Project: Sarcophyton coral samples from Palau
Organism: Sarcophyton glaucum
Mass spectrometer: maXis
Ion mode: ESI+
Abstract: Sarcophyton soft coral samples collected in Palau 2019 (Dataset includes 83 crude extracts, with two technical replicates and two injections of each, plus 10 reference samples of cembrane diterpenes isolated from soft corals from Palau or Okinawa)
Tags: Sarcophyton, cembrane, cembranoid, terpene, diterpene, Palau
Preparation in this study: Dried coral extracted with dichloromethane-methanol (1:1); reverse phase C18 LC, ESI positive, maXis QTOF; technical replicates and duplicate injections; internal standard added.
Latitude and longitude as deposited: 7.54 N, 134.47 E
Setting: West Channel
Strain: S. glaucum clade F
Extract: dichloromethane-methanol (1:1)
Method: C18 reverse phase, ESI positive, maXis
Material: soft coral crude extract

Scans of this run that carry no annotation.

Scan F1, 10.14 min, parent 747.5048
m/z 184.0523   100.0; 185.0525   4.6; 205.0665   6.6; 233.0619   3.9; 251.0765   38.6; 252.0810   6.1; 269.0881   17.7; 308.1396   6.5; 572.3905   4.6; 575.3547   4.5; 576.4908   5.3; 577.4979   4.7; 578.5134   4.0; 632.4078   6.7; 635.3671   4.0; 684.5142   7.4; 685.5229   5.5; 687.4854   6.9; 688.4948   4.4; 744.5398   70.7; 745.5435   47.1; 747.5039   83.5

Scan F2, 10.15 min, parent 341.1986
m/z 109.0749   7.7; 123.0126   6.0; 175.0886   5.6; 204.0417   5.7; 209.0586   13.1; 251.1082   5.4; 255.0642   5.7; 279.1102   4.9; 281.0843   6.0; 339.1314   8.2; 339.1843   24.5; 341.1983   100.0

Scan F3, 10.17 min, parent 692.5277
m/z 152.0438   1.4; 277.1981   1.0; 374.2943   10.9; 375.2995   3.3; 376.3081   1.9; 377.3097   1.0; 381.2357   3.3; 423.2714   0.8; 438.2957   32.7; 439.2999   9.2; 440.2958   2.0; 528.4842   1.3; 557.4898   1.7; 628.5301   26.3; 629.5327   12.3; 630.5353   3.1; 631.5372   0.9; 637.4880   2.0; 689.4896   2.6; 689.5439   2.2; 690.5099   1.8; 692.5276   100.0

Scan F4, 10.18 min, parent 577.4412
m/z 107.0550   3.6; 119.0563   3.1; 123.0102   2.6; 123.0523   3.6; 125.0663   2.8; 145.0775   3.7; 153.0276   2.8; 161.1075   2.7; 163.0510   2.8; 171.0949   6.4; 199.1308   3.0; 261.1323   2.9; 262.2354   4.8; 295.1779   4.9; 307.1935   8.7; 323.1893   19.4; 324.1887   3.8; 325.2035   100.0; 326.2043   4.7; 515.4016   3.6; 575.4242   27.7; 577.4365   55.0

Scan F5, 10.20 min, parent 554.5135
m/z 95.0538   8.9; 107.0562   6.2; 109.0711   10.2; 133.0728   6.8; 181.0614   6.0; 235.1886   10.5; 252.2156   28.3; 266.2687   20.3; 284.2811   35.1; 294.2295   7.1; 297.1702   7.2; 299.1877   5.5; 301.2038   10.9; 302.2919   5.5; 488.4802   8.0; 518.4896   64.1; 519.4946   23.5; 536.5004   100.0; 537.5016   28.1; 538.5134   7.9; 551.6282   41.7; 552.6254   13.3

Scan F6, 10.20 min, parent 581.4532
m/z 93.0386   1.6; 119.0550   2.2; 133.0747   3.5; 147.0920   1.7; 161.0355   1.9; 173.1106   2.7; 179.0463   1.8; 225.0557   2.5; 279.1120   1.6; 295.1337   1.8; 307.1917   5.3; 323.1876   6.0; 324.1891   2.8; 325.2026   100.0; 326.2071   28.6; 327.2136   4.8; 578.4438   6.3; 578.5870   6.3; 579.3089   1.8; 579.4365   31.0; 579.5899   2.2; 581.4529   56.0

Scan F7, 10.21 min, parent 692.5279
m/z 149.1064   3.8; 193.0613   4.1; 237.0921   4.9; 251.1628   3.9; 293.1281   3.5; 374.2960   12.9; 375.3004   4.8; 376.3185   3.4; 438.2956   41.9; 439.3014   7.0; 558.4813   26.4; 559.4822   3.5; 612.5333   3.4; 628.5322   32.5; 629.5331   17.8; 630.5456   3.9; 631.4801   3.4; 689.3749   3.6; 689.5259   19.6; 689.6125   3.7; 690.5289   13.8; 692.5276   100.0

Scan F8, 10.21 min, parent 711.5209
m/z 151.0520   3.9; 163.0523   9.6; 165.0680   21.0; 177.0701   12.3; 191.0840   5.7; 203.0882   12.4; 205.1019   4.3; 273.1695   9.9; 274.1749   3.4; 283.1567   10.1; 284.1602   3.9; 301.1684   29.2; 302.1697   5.8; 315.1842   3.8; 333.1954   100.0; 334.1989   20.8; 335.1992   3.6; 352.3079   3.1; 379.3140   6.1; 663.4577   4.8; 708.5140   4.1; 709.5418   3.4

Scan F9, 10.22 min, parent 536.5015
m/z 94.0330   1.9; 95.0527   1.2; 119.0577   1.2; 121.0726   1.4; 133.0733   1.0; 193.1764   1.2; 233.2086   1.1; 245.2095   1.5; 250.2374   8.2; 251.2427   1.7; 256.2487   4.3; 262.2381   100.0; 263.2418   22.8; 264.2454   2.3; 280.2500   17.9; 281.2531   4.3; 282.2635   1.7; 500.4807   1.3; 518.4871   3.1; 519.4960   1.4

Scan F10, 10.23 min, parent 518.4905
m/z 83.0510   2.7; 93.0366   1.4; 94.0322   3.1; 95.0522   1.7; 119.0528   1.8; 121.0717   2.0; 133.0743   2.5; 219.1899   1.8; 245.2104   1.7; 250.2361   8.6; 251.2414   1.5; 256.2471   6.4; 257.2508   1.4; 262.2387   100.0; 263.2413   21.6; 264.2484   1.6; 280.2499   20.0; 281.2538   3.4; 488.4744   1.4; 500.4801   2.3; 515.3543   3.9; 518.4863   2.6

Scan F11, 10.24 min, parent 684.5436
m/z 137.0321   18.1; 197.0608   14.3; 207.0442   28.8; 225.0599   73.1; 235.1136   21.8; 237.0946   16.1; 243.0665   15.2; 264.1073   37.8; 337.1485   13.6; 347.1770   13.9; 351.1682   16.2; 355.1780   27.9; 355.2107   17.6; 558.4816   100.0; 559.4816   34.9; 623.4633   13.1; 625.4901   21.5; 626.4828   19.6; 681.4721   35.6; 681.5328   17.4; 682.5376   23.6; 682.6014   20.4

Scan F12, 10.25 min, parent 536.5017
m/z 93.0379   1.3; 94.0324   2.7; 95.0540   2.2; 107.0543   1.2; 119.0572   1.7; 121.0744   1.6; 122.0688   1.0; 133.0744   1.7; 135.0887   1.4; 147.0930   1.4; 245.2086   1.8; 250.2371   9.5; 251.2399   1.3; 256.2472   3.3; 262.2384   100.0; 263.2422   18.2; 264.2457   2.7; 280.2498   16.3; 281.2552   3.0; 282.2669   3.1; 518.4920   3.2; 519.4951   1.2

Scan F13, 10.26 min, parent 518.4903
m/z 101.0400   4.3; 109.0714   5.0; 123.0124   7.0; 133.0746   7.0; 176.9867   4.8; 179.0804   7.0; 197.0614   4.2; 221.0993   7.2; 250.2367   15.5; 251.1126   7.8; 261.1685   4.2; 262.2376   100.0; 263.2429   13.6; 264.2510   4.7; 279.1160   4.3; 280.2508   20.3; 401.1643   4.7; 503.4651   4.6; 515.3536   12.9; 515.4378   5.9; 516.3607   6.1; 516.4087   7.1

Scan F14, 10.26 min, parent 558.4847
m/z 121.0735   8.1; 123.0134   11.1; 159.0932   9.9; 181.0596   17.2; 183.0937   7.2; 187.1309   7.6; 197.0592   12.6; 209.0605   7.2; 223.0781   10.4; 237.0927   7.8; 255.1068   7.8; 301.1665   11.5; 301.2015   10.0; 303.2171   50.7; 304.2245   11.0; 305.1980   7.4; 383.2098   8.1; 555.2841   8.7; 555.3793   9.9; 555.4382   20.9; 556.4487   16.6; 558.4847   100.0

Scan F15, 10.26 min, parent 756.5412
m/z 184.0518   2.7; 256.1180   1.9; 274.1326   3.8; 275.1329   1.2; 292.1426   2.2; 295.1380   1.7; 302.1263   1.6; 303.1259   1.2; 320.1382   14.6; 321.1446   3.3; 472.2638   2.3; 499.3690   3.8; 500.3770   1.9; 584.3893   4.3; 585.3979   2.1; 644.4177   6.4; 645.4120   2.2; 696.5201   8.2; 697.5246   3.3; 753.5508   3.1; 754.5416   2.5; 756.5405   100.0

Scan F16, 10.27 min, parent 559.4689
m/z 90.9456   0.8; 121.0724   1.3; 137.0304   0.8; 171.0904   0.8; 173.1121   0.8; 175.0934   0.9; 177.1065   0.9; 181.0605   1.0; 195.0796   1.2; 197.0953   0.6; 237.0966   1.1; 253.1281   0.8; 303.2180   15.2; 304.2210   2.1; 305.2374   0.6; 339.1799   0.7; 449.2812   0.7; 556.4483   0.9; 556.4894   0.8; 557.3104   1.4; 557.4539   4.0; 559.4681   100.0

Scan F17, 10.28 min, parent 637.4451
m/z 179.0477   1.5; 225.0562   1.3; 321.1712   9.4; 322.1751   1.1; 353.2189   2.9; 379.2003   1.1; 381.1959   100.0; 382.2000   22.9; 383.2012   4.2; 593.4432   1.2; 595.4330   1.3; 635.4870   60.1; 637.4448   12.8

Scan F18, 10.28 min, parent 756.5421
m/z 147.0931   1.3; 181.0610   2.4; 184.0510   2.0; 237.0918   1.9; 256.1264   1.7; 274.1290   3.5; 302.1269   3.2; 320.1380   11.5; 321.1471   2.4; 472.2652   2.1; 501.3130   2.3; 584.3912   4.7; 585.3920   2.9; 644.4154   7.3; 645.4171   2.8; 696.5222   8.3; 697.5191   5.8; 752.5374   1.6; 753.5413   6.8; 754.5672   5.2; 754.6643   2.0; 756.5416   100.0

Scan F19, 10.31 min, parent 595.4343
m/z 235.1125   9.3; 237.0934   8.6; 277.1275   8.5; 295.1047   11.8; 309.2061   9.6; 323.1372   9.3; 337.1710   30.1; 338.1754   9.2; 339.1782   14.0; 339.2201   29.1; 340.2231   8.3; 341.1980   31.1; 342.2048   9.0; 351.1619   9.3; 537.4274   12.9; 539.4327   8.8; 592.6721   17.4; 593.2838   8.5; 593.4127   13.8; 593.4498   26.2; 593.6830   15.3; 595.4349   100.0

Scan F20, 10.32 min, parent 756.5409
m/z 213.1481   1.8; 228.1201   2.2; 237.0954   2.4; 292.1396   2.2; 302.1306   1.8; 311.2560   2.6; 320.1385   7.3; 321.1457   2.5; 367.2042   2.1; 437.1885   2.6; 472.2661   2.9; 584.3887   3.3; 644.4177   6.8; 696.5192   6.2; 697.5260   5.6; 752.5339   1.9; 752.6299   2.0; 753.3900   2.5; 753.5425   13.1; 754.5599   7.0; 754.6393   2.7; 756.5386   100.0

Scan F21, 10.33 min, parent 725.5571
m/z 119.0559   1.3; 147.0887   0.7; 163.0492   0.9; 203.1618   0.8; 337.2618   2.7; 357.2025   0.8; 369.1974   1.0; 378.2490   0.9; 379.2051   0.8; 469.3088   29.7; 470.3149   6.2; 471.3161   1.3; 551.3205   0.9; 593.5170   2.1; 607.3889   0.9; 685.4382   6.8; 686.4389   3.9; 687.4413   1.0; 722.5517   1.7; 722.6062   1.0; 723.5343   2.5; 725.5551   100.0

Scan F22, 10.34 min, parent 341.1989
m/z 123.0508   4.8; 146.9778   4.7; 157.0764   6.0; 197.0944   5.2; 209.0612   15.3; 251.1086   4.8; 253.1587   4.4; 339.1319   6.9; 339.1844   23.7; 341.1984   100.0

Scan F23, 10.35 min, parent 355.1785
m/z 121.0417   5.2; 129.0349   6.3; 148.9950   4.9; 181.0628   5.2; 209.0619   7.5; 223.0735   5.2; 295.1003   6.8; 295.1378   4.8; 353.1491   9.6; 353.1838   8.3; 355.1788   100.0

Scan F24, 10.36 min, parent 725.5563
m/z 123.0131   1.2; 209.0701   1.4; 255.1062   1.4; 320.8847   1.2; 337.2592   1.7; 359.2109   1.0; 421.2159   1.0; 469.3105   39.2; 470.3130   10.4; 471.3173   1.5; 472.3110   1.1; 495.2681   1.0; 593.5126   4.1; 607.3975   1.0; 608.3964   1.0; 685.4392   10.0; 686.4436   3.2; 722.5667   3.3; 723.3621   1.7; 723.4493   2.4; 723.5679   2.6; 725.5561   100.0

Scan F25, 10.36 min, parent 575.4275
m/z 123.0911   1.4; 179.0861   0.9; 181.0620   1.2; 209.0582   1.3; 251.1114   1.9; 267.1487   0.9; 317.1963   1.3; 323.1901   2.1; 333.1563   0.9; 351.1674   2.7; 463.2972   24.9; 464.3016   6.5; 517.4431   0.9; 519.2913   1.4; 572.4301   1.2; 572.4741   1.3; 572.5071   2.2; 572.5528   1.5; 573.3073   1.6; 573.4015   2.6; 573.4453   5.8; 575.4264   100.0

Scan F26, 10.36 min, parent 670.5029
m/z 97.0677   1.2; 323.1379   1.8; 334.1186   1.4; 350.2971   2.5; 367.1596   1.4; 417.3015   8.4; 418.3028   2.1; 422.3020   1.4; 428.2349   1.6; 446.2503   9.5; 447.2491   2.9; 558.3761   19.6; 559.3819   6.4; 560.3820   1.8; 611.4406   5.5; 612.4469   1.7; 667.4795   2.7; 667.5372   2.1; 668.4341   1.4; 668.4893   3.0; 668.5803   1.7; 670.5032   100.0

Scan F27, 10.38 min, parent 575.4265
m/z 119.0554   1.0; 123.0140   0.6; 123.0508   0.8; 135.0923   0.7; 173.1113   0.8; 181.0642   0.8; 193.0612   1.0; 239.0346   0.7; 317.2044   1.4; 317.2396   0.7; 321.1752   1.1; 323.1895   1.9; 351.1710   5.8; 352.1741   0.7; 463.2980   24.1; 464.3005   8.4; 465.3028   1.4; 572.4310   1.7; 572.5052   2.4; 572.5468   1.5; 573.4524   5.4; 575.4272   100.0

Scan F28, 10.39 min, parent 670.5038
m/z 123.0134   1.4; 123.0883   1.5; 147.0908   1.4; 181.0615   1.4; 197.0576   1.7; 219.1232   1.3; 334.1205   1.5; 350.2996   1.4; 417.3026   30.5; 418.3019   4.2; 446.2473   5.6; 558.3726   21.7; 559.3777   5.2; 560.3854   1.4; 611.4512   4.4; 612.4720   1.4; 667.3996   1.7; 667.5103   4.8; 668.4630   1.6; 668.5213   2.6; 668.5769   1.7; 670.5018   100.0

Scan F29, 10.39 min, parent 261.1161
m/z 123.0426   5.0; 133.9444   5.9; 134.0732   4.8; 152.9592   5.4; 218.1359   5.6; 261.1179   100.0

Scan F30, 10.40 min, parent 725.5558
m/z 181.0625   1.2; 337.2598   1.3; 343.1750   1.1; 352.3011   1.0; 419.2530   1.1; 422.3041   1.4; 438.2876   1.0; 469.3089   33.9; 470.3126   7.3; 551.3314   1.4; 593.5144   2.9; 607.3950   1.1; 654.5507   1.0; 662.5542   1.0; 685.4343   9.5; 686.4398   4.6; 687.4320   1.0; 722.5564   1.8; 723.3837   1.4; 723.4606   1.1; 723.5369   2.0; 725.5563   100.0
